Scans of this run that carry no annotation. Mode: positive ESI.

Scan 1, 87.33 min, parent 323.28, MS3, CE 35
Ion m/z	int
117.043	2512
123.238	782
126.780	1019
135.387	1516
163.073	782
167.161	1551
169.217	1637
182.584	2047
183.247	838
184.712	1213
195.218	1203
245.422	2810
247.175	1169
251.290	2119
255.374	1051
265.228	2259
277.227	4021
305.166	9999

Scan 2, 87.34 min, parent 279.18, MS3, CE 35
Ion m/z	int
95.093	1132
97.140	2406
104.968	2116
108.821	969
121.077	2459
134.992	1267
147.058	1609
155.227	1221
163.235	1182
169.197	1327
173.275	940
175.119	3786
177.198	1092
203.438	1047
208.963	1078
221.120	5068
243.127	3657
261.210	9999

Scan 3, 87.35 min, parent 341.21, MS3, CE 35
Ion m/z	int
108.951	1553
121.133	3930
149.276	669
159.032	5571
169.229	924
186.731	1150
207.110	1688
215.304	3689
233.360	5454
243.265	823
245.119	771
247.407	3938
251.368	4655
257.339	977
272.883	2425
297.123	821
305.443	4377
323.141	9999

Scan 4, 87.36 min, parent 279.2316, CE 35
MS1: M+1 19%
Ion m/z	int
109.017	948
123.065	1561
136.999	1878
149.071	906
151.028	1390
163.145	1323
165.102	1761
173.124	976
177.166	1192
179.140	1033
181.182	921
187.131	890
191.137	1020
195.052	2099
209.161	2815
223.130	3750
243.195	6493
261.221	9999

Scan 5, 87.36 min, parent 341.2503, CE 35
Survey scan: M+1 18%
Ion m/z	int
187.085	401
247.233	559
299.235	506
323.235	9999

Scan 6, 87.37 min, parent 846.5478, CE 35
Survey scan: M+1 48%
Ion m/z	int
619.378	1117
688.474	6484
689.528	3935
728.684	3012
729.605	5185
792.612	1517
793.343	570
801.290	607
803.540	1366
810.645	1352
811.540	5610
828.657	9999
829.593	9555

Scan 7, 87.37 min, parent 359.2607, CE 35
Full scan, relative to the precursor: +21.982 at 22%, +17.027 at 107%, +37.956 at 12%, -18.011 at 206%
Ion m/z	int
251.254	1422
265.270	737
341.363	9999

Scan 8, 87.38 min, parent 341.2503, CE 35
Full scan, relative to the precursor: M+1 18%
Ion m/z	int
307.286	702
325.190	9999

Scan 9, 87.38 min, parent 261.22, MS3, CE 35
Ion m/z	int
135.084	1811
137.129	498
149.175	579
150.971	634
161.077	684
163.266	994
173.043	965
177.035	561
187.070	565
201.049	916
219.158	475
243.266	9999

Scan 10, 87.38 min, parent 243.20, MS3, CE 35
Ion m/z	int
117.078	414
119.030	1070
123.131	571
131.298	1095
133.171	1064
135.163	2527
139.266	1501
145.101	4062
149.068	1089
159.149	4062
161.156	3506
173.186	9999
174.951	624
186.382	464
187.266	5839
215.292	3022

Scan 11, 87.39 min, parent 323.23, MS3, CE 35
Ion m/z	int
117.020	421
135.205	1136
156.999	817
164.948	406
169.075	818
171.150	532
183.072	4858
195.086	435
197.236	3691
210.748	1667
245.118	1986
247.370	3396
265.407	603
267.202	564
281.333	1832
287.473	1577
295.201	931
305.351	9999

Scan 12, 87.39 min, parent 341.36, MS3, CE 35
Ion m/z	int
111.764	1028
123.186	1506
125.091	671
132.936	2191
135.281	6718
149.093	3032
150.938	4218
158.860	2203
173.109	6381
187.163	2925
218.085	731
233.255	3916
247.106	5746
251.378	6659
281.181	1972
294.860	1626
299.286	1205
323.428	9999

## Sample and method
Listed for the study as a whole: food metagenome, blank sample
MS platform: LTQ-FT (Thermo Fisher Scientific)
This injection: organism: food metagenome; food: Tofu
Dataset: Untargeted metabolome analysis of foods using LC-MS (1)
